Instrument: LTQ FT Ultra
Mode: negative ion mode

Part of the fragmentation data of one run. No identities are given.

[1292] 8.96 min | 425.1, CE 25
Dominant: 407.1	381.1

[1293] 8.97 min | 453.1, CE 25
Dominant: 437.1	411.1

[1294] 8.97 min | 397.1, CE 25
Dominant: 381.0

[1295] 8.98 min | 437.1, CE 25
Dominant: 393.1

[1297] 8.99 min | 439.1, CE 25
Dominant: 421.0	395.1

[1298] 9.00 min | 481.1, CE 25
Dominant: 465.1	439.1

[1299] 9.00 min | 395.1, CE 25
Dominant: 351.1 | Intermediate: 377.1

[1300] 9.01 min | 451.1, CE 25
Dominant: 433.2	407.1

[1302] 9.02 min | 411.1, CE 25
Dominant: 393.0	367.0

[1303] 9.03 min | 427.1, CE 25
Dominant: 409.1	383.1

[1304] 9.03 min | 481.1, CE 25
Dominant: 437.1

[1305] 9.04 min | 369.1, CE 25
Dominant: 351.1	325.0
